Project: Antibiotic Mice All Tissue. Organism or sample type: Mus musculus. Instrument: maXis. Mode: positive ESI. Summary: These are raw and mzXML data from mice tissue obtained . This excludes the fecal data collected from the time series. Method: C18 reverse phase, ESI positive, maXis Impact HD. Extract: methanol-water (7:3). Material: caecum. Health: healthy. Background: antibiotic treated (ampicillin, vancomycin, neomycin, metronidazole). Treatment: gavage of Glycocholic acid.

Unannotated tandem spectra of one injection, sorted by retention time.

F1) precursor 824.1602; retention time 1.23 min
# M/Z  Rel. Int.
104.066  37
126.059  44
132.104  48
133.106  37
147.113  40
159.076  42
203.137  174
204.088  44
262.077  41
274.933  40
280.983  43
293.113  35
310.135  37
342.105  34
350.130  39
353.051  34
408.083  42
433.166  51
449.203  33
503.296  41
621.949  69
622.027  1000
623.035  207
624.031  48

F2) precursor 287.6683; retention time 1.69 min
# M/Z  Rel. Int.
85.033  116
86.098  363
88.040  115
101.074  201
102.058  102
110.061  124
115.087  226
116.071  399
117.077  115
124.036  124
129.100  135
130.091  159
131.084  115
140.121  98
141.069  247
142.086  98
142.121  426
143.119  218
147.116  139
158.091  705
159.077  131
169.131  175
175.119  1000
183.111  176
186.120  148
187.143  520
188.144  161
196.106  208
197.092  215
211.119  224
229.128  268
239.110  181
246.163  146
256.143  99
266.110  167
267.107  112

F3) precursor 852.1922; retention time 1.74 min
# M/Z  Rel. Int.
86.100  226
183.148  64
185.163  79
197.032  53
201.121  64
204.086  52
229.155  1000
230.154  97
231.167  938
232.170  124
233.152  62
274.092  78
321.131  47
378.158  47
483.084  58
607.747  47
622.031  171
623.030  92
725.317  49

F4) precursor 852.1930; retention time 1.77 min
# M/Z  Rel. Int.
185.166  60
186.107  64
188.033  59
204.086  92
229.155  955
230.160  64
231.137  76
231.169  1000
232.173  76
233.152  94
243.110  57
571.171  59
622.025  248

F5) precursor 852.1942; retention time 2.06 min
# M/Z  Rel. Int.
132.099  74
185.052  47
187.080  50
230.749  52
231.170  1000
232.174  232
233.159  54
264.085  52
290.143  66
458.234  51
531.290  48
544.155  53
622.027  301
623.041  126

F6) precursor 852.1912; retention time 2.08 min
# M/Z  Rel. Int.
116.073  125
132.104  111
168.062  41
182.093  45
187.096  39
204.087  130
213.159  89
229.150  53
231.171  1000
232.173  172
233.146  100
262.103  41
384.139  47
508.270  49
621.969  43
622.030  451

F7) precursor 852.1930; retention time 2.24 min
# M/Z  Rel. Int.
86.096  112
116.069  106
117.079  46
118.091  21
164.070  26
185.165  91
186.073  25
204.091  20
205.084  32
213.149  24
229.114  29
229.155  456
230.156  149
231.170  1000
232.174  167
233.146  23
621.962  41
622.028  423
623.023  36

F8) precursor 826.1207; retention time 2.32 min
# M/Z  Rel. Int.
146.061  27
188.069  664
189.074  90
205.097  179
206.100  26
622.028  1000
623.034  162
624.039  20

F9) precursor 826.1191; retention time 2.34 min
# M/Z  Rel. Int.
188.070  504
189.073  49
205.096  181
206.099  24
622.029  1000
623.032  149

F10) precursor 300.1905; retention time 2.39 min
# M/Z  Rel. Int.
84.049  50
84.084  110
110.072  220
120.054  53
120.082  74
129.103  70
130.089  82
130.105  58
136.061  149
136.083  47
137.072  50
141.103  104
150.051  55
150.092  70
152.069  68
156.081  108
158.094  52
173.093  62
175.115  55
177.103  52
181.049  59
185.095  52
187.108  1000
188.075  45
188.112  82
191.122  63
195.117  53
199.106  68
201.058  46
204.146  95
207.106  90
209.092  62
211.112  74
219.083  46
239.108  58
266.130  62

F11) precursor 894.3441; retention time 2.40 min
# M/Z  Rel. Int.
112.054  65
138.058  107
143.082  71
168.058  60
186.073  93
188.069  136
204.082  66
208.060  55
229.119  61
240.108  62
244.091  87
287.171  101
315.093  63
347.191  64
350.084  52
361.212  52
366.140  107
384.110  54
384.145  62
447.225  67
458.224  68
504.262  68
511.248  52
527.214  51
528.197  76
530.195  61
544.149  52
557.268  57
593.279  56
657.271  52
663.333  55
880.312  51
894.345  1000

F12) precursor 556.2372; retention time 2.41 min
# M/Z  Rel. Int.
81.046  39
83.047  49
83.062  56
93.047  48
110.072  1000
129.105  64
141.063  41
144.075  38
145.063  39
167.090  111
170.057  61
171.080  58
173.055  106
185.051  52
187.110  87
188.066  72
195.087  290
199.106  51
201.123  51
212.108  42
214.117  43
217.080  40
244.157  50
251.153  48
254.121  51
264.160  39
268.125  40
292.105  63
310.111  71
311.165  49
315.200  39
396.124  45
425.137  89
443.148  57
539.223  44
556.234  105

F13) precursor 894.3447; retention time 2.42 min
# M/Z  Rel. Int.
86.096  78
115.042  53
152.057  169
166.078  65
168.071  53
175.113  57
186.163  53
187.065  68
188.067  111
189.068  62
202.083  54
204.080  82
205.103  128
207.093  58
229.070  104
231.074  66
246.107  57
272.113  87
274.090  113
352.101  62
357.164  63
366.139  74
367.142  166
482.217  61
516.311  81
531.229  60
598.268  56
612.268  60
748.189  54
748.275  101
768.269  60
803.328  54
830.381  56
876.337  61
878.322  66
894.343  1000

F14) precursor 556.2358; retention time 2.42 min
# M/Z  Rel. Int.
84.082  77
93.046  58
101.020  71
110.072  1000
111.077  67
122.074  61
129.100  256
136.077  80
137.082  76
138.066  68
142.036  66
144.083  53
146.060  143
150.064  81
167.093  143
173.050  56
178.058  61
187.110  148
188.068  88
195.088  406
201.119  62
209.086  58
213.089  108
220.085  59
225.100  76
231.065  55
238.089  63
239.086  56
250.166  72
255.103  76
280.135  60
292.098  115
310.110  113
425.136  101
443.153  75
556.240  248

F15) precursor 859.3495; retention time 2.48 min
# M/Z  Rel. Int.
127.034  59
127.059  61
138.053  88
145.049  160
163.060  424
168.065  163
173.090  233
186.073  69
201.090  62
204.087  1000
205.094  136
229.163  41
231.173  35
274.088  127
274.138  140
292.099  67
325.109  114
366.137  508
367.142  96
452.243  44
454.160  66
501.260  83
528.196  142
529.188  102
532.261  218
535.249  71
541.142  37
690.242  81
704.281  41
704.348  466
705.342  210
706.348  45
770.224  35
778.341  53
852.260  45
856.397  40

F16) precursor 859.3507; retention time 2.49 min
# M/Z  Rel. Int.
126.056  41
127.037  51
138.053  36
145.048  68
163.059  632
168.065  79
173.090  197
186.075  54
204.086  1000
205.088  153
206.089  38
274.093  90
274.139  113
325.112  256
366.137  406
367.137  57
431.215  40
454.216  56
454.717  48
478.234  32
501.269  52
502.271  42
528.195  174
529.190  56
532.265  110
535.243  76
535.772  30
536.260  30
690.251  59
691.232  30
691.257  35
704.346  561
705.357  175
706.361  49
778.825  35
852.277  39

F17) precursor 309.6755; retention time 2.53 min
# M/Z  Rel. Int.
84.082  277
86.099  123
98.058  119
110.072  503
120.082  712
129.102  284
136.072  159
137.109  1000
143.116  111
147.114  478
155.082  120
157.062  135
158.090  171
164.127  115
169.095  115
175.119  514
177.141  112
185.095  133
191.117  215
195.088  133
195.111  174
201.082  164
203.151  121
217.117  212
220.183  164
221.163  341
222.166  152
237.130  162
240.128  140
243.135  123
244.169  131
262.186  186
264.204  653
265.212  212
266.185  500
301.186  180

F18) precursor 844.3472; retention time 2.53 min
# M/Z  Rel. Int.
138.053  57
144.069  52
145.054  98
163.062  333
168.081  50
173.092  242
185.101  68
186.075  87
204.086  1000
205.090  140
216.119  56
229.155  132
274.138  117
295.102  146
296.113  67
325.117  114
345.136  51
366.147  260
367.143  80
397.222  55
414.213  54
425.204  58
428.211  70
454.715  64
501.272  50
502.223  60
532.257  63
533.268  52
592.299  53
616.285  84
690.244  99
704.351  451
705.353  64
706.345  67
735.332  52
842.330  61

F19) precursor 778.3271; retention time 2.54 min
# M/Z  Rel. Int.
126.053  43
138.056  111
145.050  148
163.061  253
164.064  38
168.066  97
173.091  267
174.093  40
186.078  94
204.087  1000
205.089  106
206.087  25
274.138  110
325.117  94
329.180  37
366.138  274
367.140  41
431.222  95
454.217  85
473.204  29
478.226  25
501.269  124
502.272  41
528.196  99
529.203  27
532.259  139
533.269  38
609.283  26
668.328  29
690.242  34
704.349  350
705.349  126
706.361  57
735.356  35
775.353  35
775.392  26

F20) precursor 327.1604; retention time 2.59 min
# M/Z  Rel. Int.
84.083  127
91.056  261
102.054  69
110.071  134
115.087  50
119.050  198
120.081  223
127.089  48
129.103  176
130.069  72
130.088  244
136.076  1000
137.080  90
141.104  53
147.047  97
147.113  191
157.098  60
158.095  55
171.111  52
173.128  58
175.120  116
185.166  57
187.107  502
199.106  60
201.127  78
207.112  46
213.094  60
215.101  63
217.115  124
229.121  78
233.093  65
239.113  50
240.128  53
258.145  297
259.157  58
276.156  60

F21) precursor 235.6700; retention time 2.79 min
# M/Z  Rel. Int.
84.027  59
84.047  51
84.083  402
85.084  145
86.097  858
87.093  81
93.044  71
98.059  99
104.055  55
110.070  534
111.095  85
112.077  84
113.047  54
113.955  58
115.088  142
116.074  115
120.082  82
121.026  68
122.074  65
129.101  433
130.085  1000
131.089  110
136.072  57
147.112  590
148.104  61
149.018  62
163.018  57
164.091  55
165.079  67
167.049  66
183.145  84
199.175  74
200.849  60
209.132  137
221.060  55
227.140  62

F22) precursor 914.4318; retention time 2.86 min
# M/Z  Rel. Int.
229.154  98
243.108  44
316.187  35
357.152  46
444.189  30
444.247  42
454.168  51
471.194  108
488.220  35
501.205  51
548.177  34
558.293  35
565.204  89
582.225  150
583.233  46
599.253  179
600.258  53
624.239  35
634.227  48
635.208  58
641.268  42
651.245  111
652.235  172
653.245  52
658.291  31
668.277  136
669.262  326
670.263  101
686.286  451
687.288  112
688.291  29
729.354  34
896.429  52
897.411  82
898.416  54
914.434  1000

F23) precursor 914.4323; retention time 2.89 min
# M/Z  Rel. Int.
163.063  86
204.087  71
229.154  182
310.179  76
316.185  85
330.138  81
357.152  68
444.187  66
454.167  66
471.189  199
501.200  108
548.167  58
558.279  82
581.234  80
582.233  167
599.247  229
600.253  91
624.238  68
634.232  66
635.213  140
636.223  91
641.269  58
651.239  166
652.229  192
653.238  83
658.283  78
668.264  96
669.262  329
670.261  203
686.290  606
687.288  273
688.285  84
897.405  94
898.403  62
912.476  100
914.435  1000

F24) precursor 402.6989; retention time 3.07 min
# M/Z  Rel. Int.
84.046  100
84.082  118
86.099  239
102.057  97
110.072  144
120.080  1000
129.101  210
130.093  110
136.074  379
141.101  92
143.122  142
147.111  160
159.090  149
159.113  123
173.128  513
175.119  255
185.167  137
186.087  165
186.122  407
187.110  177
187.137  144
195.115  98
197.127  124
199.181  102
201.121  263
209.094  171
213.084  145
213.158  127
215.139  122
226.118  235
233.151  138
240.166  97
299.170  119
310.171  147
344.182  115
371.223  97

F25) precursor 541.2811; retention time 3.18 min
# M/Z  Rel. Int.
86.097  24
101.072  25
110.072  22
120.082  30
129.102  38
136.077  79
143.119  49
147.114  51
169.133  20
177.057  22
187.143  1000
188.147  115
201.124  24
215.139  255
217.134  38
229.117  22
244.161  30
257.161  26
258.145  22
275.168  78
278.110  38
301.130  21
366.130  22
388.255  37
480.176  48

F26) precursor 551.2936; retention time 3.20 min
# M/Z  Rel. Int.
84.046  145
86.097  204
120.083  220
129.104  223
136.074  205
143.114  158
147.110  208
155.080  190
157.133  153
171.112  216
173.097  174
173.127  147
175.118  157
187.108  399
189.090  163
199.071  144
201.120  249
207.110  161
215.102  1000
215.137  456
226.085  148
229.118  165
229.153  187
243.133  244
263.134  161
272.119  142
273.180  175
279.096  146
284.120  166
300.149  187
310.172  187
331.236  221
369.172  313
385.169  320
446.263  160
549.293  158

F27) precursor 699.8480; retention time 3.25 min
# M/Z  Rel. Int.
129.101  113
137.073  40
161.092  64
186.117  47
187.107  32
208.066  33
213.122  46
215.133  38
216.097  43
217.117  44
228.136  37
229.153  1000
230.158  269
267.141  35
310.182  34
315.163  32
328.147  40
343.199  57
357.250  80
392.194  47
430.195  39
442.238  57
458.183  47
468.282  49
471.249  34
483.195  52
488.237  52
503.738  31
577.265  42
586.277  58
640.257  49
641.277  46
696.300  37
696.331  32
697.357  46
699.851  356

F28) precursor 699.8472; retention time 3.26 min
# M/Z  Rel. Int.
129.102  98
157.100  29
189.124  32
201.125  32
208.060  32
213.121  92
214.118  44
215.139  55
217.119  30
229.154  1000
230.157  114
231.163  44
257.127  28
267.135  33
277.154  34
343.166  41
343.193  86
357.251  91
358.163  33
389.162  26
430.192  32
440.228  27
440.290  30
446.163  28
455.209  32
484.215  41
502.257  29
505.777  32
528.260  36
570.296  27
578.273  30
584.306  27
641.277  28
697.329  38
698.332  64
699.847  345

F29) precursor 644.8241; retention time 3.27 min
# M/Z  Rel. Int.
158.090  67
169.096  83
186.089  194
186.123  124
187.069  76
197.091  223
214.118  1000
215.123  157
229.156  65
232.139  237
240.139  56
245.078  82
268.131  70
285.155  295
286.155  86
301.112  84
316.115  118
344.141  72
345.221  73
383.159  116
400.183  242
401.183  66
413.126  58
416.259  112
430.155  140
431.155  71
501.230  81
511.210  84
512.196  130
513.201  66
529.223  268
530.231  75
602.325  179
611.265  78
628.292  123
644.821  96

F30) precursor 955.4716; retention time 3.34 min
# M/Z  Rel. Int.
186.125  20
215.136  120
268.165  123
269.172  20
316.074  24
316.117  25
426.235  26
454.232  27
456.172  38
474.182  205
475.188  40
482.296  254
483.298  123
491.232  30
528.228  35
555.274  34
573.260  31
583.271  37
624.265  38
642.271  137
643.282  49
713.352  87
714.351  42
723.327  54
724.328  32
741.342  1000
742.344  376
743.346  92
955.474  467
